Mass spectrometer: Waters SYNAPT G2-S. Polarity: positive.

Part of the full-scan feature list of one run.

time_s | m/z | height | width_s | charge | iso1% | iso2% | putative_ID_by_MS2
688 | 493.1615 | 2.5e4 | 16 | - | - | - |
688 | 124.9375 | 1.7e4 | 25 | - | - | - |
693 | 368.0220 | 2.6e4 | 22 | - | - | - |
693 | 401.2128 | 2.6e4 | 25 | - | - | - |
693 | 120.9660 | 1.0e4 | 26 | - | - | - |
697 | 234.9976 | 4.7e4 | 14 | - | - | - |
697 | 191.0764 | 1.3e4 | 22 | - | - | - |
697 | 354.1383 | 1.2e4 | 26 | - | - | - |
702 | 380.0943 | 2.2e5 | 17 | 1 | 12 | 9 |
702 | 244.0789 | 4.7e4 | 17 | - | - | - |
702 | 484.2744 | 2.7e4 | 30 | 1 | 27 | - |
706 | 428.0353 | 6.6e5 | 14 | 1 | 10 | - |
706 | 450.0170 | 2.5e5 | 14 | - | - | - |
706 | 136.0617 | 1.2e5 | 18 | 1 | 5 | - | C5H6N5+
706 | 348.0695 | 4.7e4 | 30 | - | - | - |
706 | 130.0863 | 2.9e4 | 21 | - | - | - |
706 | 324.0448 | 1.8e4 | 17 | - | - | - |
706 | 314.9633 | 1.6e4 | 26 | - | - | - |
706 | 250.0929 | 1.5e4 | 14 | - | - | - |
711 | 364.1206 | 9.6e5 | 25 | 1 | 12 | 2 | C12H23NNaO10+
711 | 342.1390 | 6.7e5 | 13 | 1 | 11 | - | C12H24NO10+
711 | 180.0866 | 1.1e5 | 18 | - | - | - |
711 | 222.0971 | 8.1e4 | 18 | - | - | - |
711 | 684.1986 | 1.4e4 | 60 | 1 | 46 | 35 |
715 | 324.1284 | 6.8e5 | 18 | 1 | 11 | - | C12H22NO9+
715 | 306.1180 | 4.9e5 | 18 | - | - | - | C12H20NO8+
715 | 489.1129 | 4.6e5 | 13 | - | - | - | Citicoline, C14H26N4O11P2 [M+H]+
715 | 288.1073 | 2.4e5 | 21 | - | - | - | C12H18NO7+
715 | 162.0761 | 1.5e5 | 18 | - | - | - |
715 | 144.0656 | 7.8e4 | 18 | - | - | - |
715 | 346.0402 | 6.7e4 | 35 | - | - | - |
715 | 204.0864 | 5.0e4 | 18 | - | - | - |
715 | 156.0655 | 4.2e4 | 21 | - | - | - |
715 | 112.0506 | 3.7e4 | 26 | - | - | - |
715 | 184.0731 | 3.7e4 | 18 | - | - | - |
715 | 126.0550 | 2.8e4 | 18 | - | - | - |
715 | 702.1256 | 2.6e4 | 18 | - | - | - |
715 | 145.0494 | 1.8e4 | 18 | - | - | - |
715 | 186.0760 | 1.7e4 | 18 | - | - | - |
715 | 426.9901 | 1.6e4 | 13 | - | - | - |
715 | 127.0388 | 1.5e4 | 21 | - | - | - |
715 | 138.0550 | 1.3e4 | 18 | - | - | - |
719 | 283.0185 | 1.1e5 | 13 | - | - | - |
719 | 826.2220 | 9.3e4 | 13 | - | - | - |
719 | 349.0695 | 6.9e4 | 16 | - | - | - |
719 | 457.1670 | 4.9e4 | 13 | - | - | - |
719 | 265.0079 | 4.2e4 | 16 | - | - | - |
719 | 130.0498 | 3.6e4 | 16 | - | - | - |
719 | 225.0868 | 1.5e4 | 30 | - | - | - |
719 | 292.1017 | 1.3e4 | 16 | - | - | - |
719 | 208.0602 | 1.3e4 | 26 | - | - | - |
719 | 274.0917 | 1.0e4 | 25 | - | - | - |
724 | 148.0606 | 1.8e4 | 18 | - | - | - |
724 | 273.1076 | 1.8e4 | 35 | - | - | - |
724 | 291.1180 | 1.2e4 | 39 | 1 | 19 | - |
727 | 423.2256 | 1.1e4 | 21 | - | - | - |
732 | 812.4047 | 2.9e4 | 18 | - | - | - |
732 | 450.0169 | 2.2e4 | 18 | - | - | - |
732 | 745.1981 | 1.7e4 | 14 | - | - | - |
732 | 685.1754 | 1.4e4 | 23 | - | - | - |
732 | 450.1576 | 1.1e4 | 25 | - | - | - |
736 | 428.0353 | 4.6e5 | 21 | 1 | 11 | - |
736 | 508.0010 | 3.0e5 | 13 | - | - | - |
736 | 566.1927 | 1.9e5 | 18 | - | - | - |
736 | 304.1609 | 1.0e5 | 21 | - | - | - |
736 | 416.2214 | 1.3e4 | 18 | - | - | - |
741 | 664.7824 | 3.1e4 | 21 | 2 | 71 | - |
741 | 633.2322 | 2.5e4 | 21 | - | - | - |
745 | 556.1358 | 2.1e5 | 13 | - | - | - |
745 | 427.0939 | 5.4e4 | 26 | - | - | - |
745 | 272.1709 | 1.3e4 | 39 | - | - | - |
749 | 775.2095 | 9.0e5 | 13 | 1 | 29 | 14 |
749 | 635.1388 | 2.0e5 | 13 | 1 | 22 | - |
749 | 130.0500 | 1.7e5 | 13 | - | - | - |
749 | 757.1985 | 1.2e5 | 16 | 1 | 33 | - |
749 | 348.0696 | 1.0e5 | 16 | - | - | - |
749 | 379.1032 | 6.2e4 | 13 | 2 | 34 | - |
749 | 550.1247 | 5.1e4 | 18 | - | - | - |
749 | 346.0876 | 5.0e4 | 25 | 2 | 33 | - |
749 | 370.0979 | 4.3e4 | 13 | 2 | 33 | - |
749 | 797.1917 | 3.2e4 | 13 | 1 | 31 | - |
749 | 243.0433 | 3.0e4 | 13 | - | - | - |
749 | 421.0832 | 2.9e4 | 13 | - | - | - |
749 | 177.0328 | 2.8e4 | 16 | - | - | - |
749 | 813.1642 | 2.7e4 | 13 | 1 | 29 | 26 |
749 | 848.3976 | 2.5e4 | 26 | 1 | 31 | - |
749 | 179.0486 | 2.1e4 | 13 | - | - | - |
749 | 789.3864 | 1.8e4 | 16 | - | - | - |
749 | 305.5770 | 9.9e3 | 13 | - | - | - |
754 | 613.1575 | 7.3e6 | 13 | 1 | 31 | 16 |
754 | 484.1153 | 1.6e6 | 13 | 1 | 17 | 10 |
754 | 355.0734 | 7.2e5 | 13 | 1 | 12 | 8 |
754 | 538.1249 | 2.6e5 | 13 | - | - | - | C18H28N5O10S2+
754 | 651.1126 | 2.2e5 | 13 | 1 | 22 | 17 |
754 | 595.1462 | 2.2e5 | 13 | - | - | - |
754 | 409.0832 | 1.7e5 | 13 | - | - | - |
754 | 307.0825 | 1.6e5 | 13 | 2 | 25 | - |
754 | 231.0433 | 1.3e5 | 13 | - | - | - |
754 | 308.0885 | 8.0e4 | 13 | - | - | - |
754 | 298.5691 | 5.8e4 | 13 | - | - | - |
754 | 275.5666 | 5.0e4 | 13 | - | - | - |
754 | 486.1794 | 3.7e4 | 14 | - | - | - |
757 | 527.1560 | 1.2e6 | 18 | 1 | 18 | 4 |
757 | 543.1299 | 1.2e6 | 18 | 1 | 18 | 9 |
757 | 504.1897 | 3.3e4 | 14 | - | - | - |
757 | 542.1458 | 2.3e4 | 18 | - | - | - |
757 | 194.0575 | 2.3e4 | 18 | - | - | - |
757 | 526.1714 | 2.2e4 | 18 | - | - | - |
757 | 325.1119 | 1.7e4 | 14 | - | - | - |
757 | 246.0968 | 1.4e4 | 18 | - | - | - |
762 | 180.0877 | 2.4e4 | 21 | - | - | - |
766 | 508.0008 | 4.2e4 | 21 | - | - | - |
766 | 466.2124 | 3.5e4 | 18 | - | - | - |
771 | 232.0366 | 3.4e4 | 12 | - | - | - |
771 | 151.0864 | 1.9e4 | 12 | - | - | - |
775 | 329.1920 | 3.3e4 | 26 | - | - | - |
775 | 431.2340 | 1.5e4 | 18 | - | - | - |
779 | 184.0735 | 3.6e6 | 12 | 1 | 5 | 1 |
779 | 367.1383 | 9.3e5 | 12 | - | - | - |
779 | 104.1070 | 2.1e5 | 12 | - | - | - |
779 | 124.9998 | 2.1e5 | 12 | - | - | - |
779 | 222.0289 | 2.9e4 | 17 | - | - | - |
779 | 206.0551 | 1.9e4 | 17 | - | - | - |
779 | 166.0629 | 1.8e4 | 17 | - | - | - |
779 | 146.9816 | 1.1e4 | 17 | - | - | - |
784 | 262.0502 | 4.1e4 | 17 | - | - | - |
787 | 250.0931 | 3.0e4 | 17 | - | - | - | C10H12N5O3+
787 | 399.1432 | 1.3e4 | 12 | - | - | - |
787 | 298.0961 | 1.0e4 | 21 | - | - | - |
792 | 295.1492 | 3.1e4 | 30 | 1 | 16 | - |
792 | 259.1283 | 1.7e4 | 39 | - | - | - |
792 | 277.1390 | 1.7e4 | 22 | - | - | - |
801 | 542.1455 | 9.3e4 | 16 | - | - | - |
801 | 504.1898 | 3.7e4 | 16 | - | - | - |
801 | 526.1716 | 3.4e4 | 16 | - | - | - |
801 | 486.1802 | 1.1e4 | 12 | - | - | - |
805 | 759.1675 | 1.9e4 | 21 | - | - | - |
805 | 759.3753 | 1.1e4 | 12 | - | - | - |
814 | 345.0766 | 3.7e4 | 14 | - | - | - |
822 | 746.2077 | 2.4e4 | 18 | - | - | - |
826 | 704.1972 | 3.3e4 | 21 | - | - | - |
831 | 666.2420 | 3.6e4 | 16 | - | - | - |
831 | 763.2723 | 2.1e4 | 21 | - | - | - |
831 | 688.2233 | 1.4e4 | 30 | - | - | - |
831 | 785.7925 | 1.4e4 | 18 | - | - | - |
831 | 763.1322 | 1.3e4 | 39 | - | - | - |
831 | 847.5095 | 1.1e4 | 18 | - | - | - |
831 | 832.4005 | 1.0e4 | 35 | 2 | 72 | - |
835 | 705.1817 | 5.7e5 | 18 | 1 | 23 | 12 |
835 | 689.2081 | 3.2e5 | 18 | 1 | 24 | - |
835 | 799.4793 | 4.5e4 | 18 | - | - | - |
835 | 839.4509 | 4.4e4 | 13 | 1 | 17 | 20 |
835 | 839.5038 | 4.2e4 | 21 | - | - | - |
835 | 839.4026 | 4.0e4 | 21 | 1 | 15 | 33 |
835 | 799.3825 | 3.3e4 | 26 | 3 | 74 | - |
835 | 763.2305 | 3.3e4 | 18 | - | - | - |
835 | 839.6006 | 3.3e4 | 30 | 1 | 24 | 22 |
835 | 799.6678 | 3.3e4 | 21 | 1 | 21 | - |
835 | 763.3675 | 3.2e4 | 18 | - | - | - |
835 | 763.3198 | 2.9e4 | 18 | - | - | - |
835 | 763.0915 | 2.6e4 | 16 | - | - | - |
835 | 839.2507 | 2.6e4 | 16 | 2 | 56 | - |
835 | 730.0884 | 2.4e4 | 13 | - | - | - |
835 | 763.1804 | 2.2e4 | 26 | - | - | - |
835 | 799.7643 | 2.1e4 | 16 | - | - | - |
835 | 730.2205 | 2.0e4 | 18 | - | - | - |
835 | 763.4109 | 1.7e4 | 26 | - | - | - |
835 | 799.2862 | 1.6e4 | 16 | 3 | 197 | - |
835 | 729.9133 | 1.6e4 | 26 | - | - | - |
835 | 785.9933 | 1.3e4 | 21 | - | - | - |
835 | 763.0028 | 1.3e4 | 21 | - | - | - |
835 | 801.2860 | 1.1e4 | 26 | - | - | - |
835 | 799.9114 | 1.1e4 | 30 | - | - | - |
835 | 801.4276 | 1.0e4 | 16 | - | - | - |
835 | 839.1493 | 1.0e4 | 16 | - | - | - |
839 | 808.7952 | 2.9e4 | 16 | - | - | - |
839 | 808.8429 | 2.8e4 | 12 | - | - | - |
839 | 808.8977 | 2.6e4 | 16 | 1 | 20 | 29 |
839 | 808.6957 | 2.1e4 | 16 | - | - | - |
839 | 808.9418 | 1.8e4 | 16 | 1 | 36 | - |
839 | 809.0462 | 1.7e4 | 16 | - | - | - |
839 | 808.7557 | 1.4e4 | 35 | - | - | - |
839 | 770.3290 | 1.3e4 | 21 | - | - | - |
839 | 770.3757 | 1.1e4 | 30 | - | - | - |
844 | 808.7426 | 1.9e4 | 30 | 1 | 20 | - |
865 | 770.5624 | 1.5e4 | 21 | 3 | 121 | - |
865 | 814.3397 | 1.1e4 | 34 | - | - | - |
868 | 704.1973 | 6.8e4 | 16 | - | - | - |
868 | 666.2415 | 3.4e4 | 12 | - | - | - |
868 | 688.2233 | 2.1e4 | 12 | - | - | - |
868 | 770.7292 | 2.0e4 | 21 | - | - | - |
868 | 660.9122 | 1.4e4 | 16 | - | - | - |
868 | 660.7688 | 1.3e4 | 16 | - | - | - |
868 | 771.0630 | 1.2e4 | 26 | - | - | - |
868 | 660.6259 | 1.2e4 | 16 | - | - | - |
886 | 613.1563 | 1.4e4 | 65 | 1 | 29 | - |
886 | 615.3461 | 1.2e4 | 44 | 2 | 65 | - |
891 | 309.1646 | 4.6e4 | 25 | 1 | 13 | - |
891 | 225.1229 | 2.8e4 | 21 | - | - | - |
891 | 291.1540 | 2.0e4 | 25 | - | - | - |
891 | 273.1437 | 1.9e4 | 25 | - | - | - |
891 | 765.0862 | 1.9e4 | 16 | - | - | - |
895 | 814.1418 | 3.8e4 | 21 | - | - | - |
895 | 814.0506 | 3.6e4 | 17 | - | - | - |
895 | 814.2339 | 3.3e4 | 21 | - | - | - |
895 | 746.3810 | 3.2e4 | 21 | - | - | - |
895 | 814.3275 | 3.2e4 | 30 | - | - | - |
895 | 746.2976 | 3.0e4 | 21 | - | - | - |
895 | 746.5459 | 2.5e4 | 25 | - | - | - |
895 | 746.2135 | 2.4e4 | 21 | 3 | 83 | - |
895 | 813.9602 | 2.2e4 | 21 | - | - | - |
895 | 814.4121 | 2.1e4 | 21 | - | - | - |
895 | 689.1228 | 2.0e4 | 17 | - | - | - |
895 | 746.6298 | 1.8e4 | 21 | - | - | - |
895 | 746.1284 | 1.8e4 | 21 | 3 | 196 | - |
895 | 689.0420 | 1.8e4 | 21 | - | - | - |
895 | 688.9664 | 1.8e4 | 21 | - | - | - |
895 | 814.5074 | 1.3e4 | 30 | - | - | - |
895 | 689.2005 | 1.3e4 | 30 | - | - | - |
895 | 813.8686 | 1.3e4 | 21 | - | - | - |
895 | 746.7152 | 1.2e4 | 16 | - | - | - |
895 | 688.8902 | 1.1e4 | 26 | - | - | - |
898 | 203.1500 | 1.6e5 | 46 | 1 | 9 | - |
898 | 158.1285 | 1.3e4 | 42 | - | - | - |
898 | 116.0705 | 1.2e4 | 51 | - | - | - |
907 | 605.3067 | 4.3e4 | 17 | - | - | - |
907 | 829.4277 | 1.1e4 | 30 | 3 | 86 | - |
912 | 551.2997 | 4.8e4 | 14 | 2 | 56 | - |
912 | 266.1591 | 1.8e4 | 21 | - | - | - |
912 | 404.1734 | 1.1e4 | 34 | 1 | 28 | - |
916 | 347.1205 | 1.6e4 | 42 | 1 | 14 | 10 |
921 | 239.1135 | 1.0e4 | 38 | - | - | - |
924 | 832.2376 | 7.0e4 | 29 | 1 | 80 | 74 |
936 | 246.1810 | 4.0e4 | 37 | 1 | 14 | - |
945 | 815.6482 | 1.3e4 | 20 | 1 | 54 | - |
950 | 829.6644 | 1.5e4 | 25 | 1 | 52 | - |
950 | 841.6654 | 1.3e4 | 20 | 1 | 58 | - |
953 | 843.6803 | 2.1e4 | 24 | 1 | 53 | - |
953 | 817.6646 | 1.9e4 | 24 | 1 | 50 | 19 |
953 | 803.6475 | 9.9e3 | 29 | 1 | 59 | 25 |
957 | 355.0691 | 2.9e4 | 169 | 1 | 34 | 23 |
957 | 281.0506 | 2.1e4 | 169 | - | - | - |
957 | 831.6797 | 1.7e4 | 25 | 1 | 48 | 26 |
957 | 341.0171 | 1.4e4 | 136 | 1 | 35 | - |
957 | 429.0871 | 1.1e4 | 112 | - | - | - |
962 | 845.6950 | 1.9e4 | 29 | 1 | 56 | 16 |
1011 | 760.2178 | 3.7e4 | 256 | - | - | - |
1031 | 758.2188 | 6.3e4 | 256 | 1 | 72 | - |
1031 | 684.2003 | 5.5e4 | 246 | - | - | - |
1040 | 761.2175 | 1.7e4 | 248 | 1 | 48 | - |
1040 | 687.1988 | 1.2e4 | 230 | 1 | 45 | 9 |
1065 | 685.2010 | 3.5e4 | 251 | - | - | - |
1065 | 686.1991 | 2.8e4 | 242 | - | - | - |
1109 | 612.1801 | 1.1e4 | 284 | - | - | - |
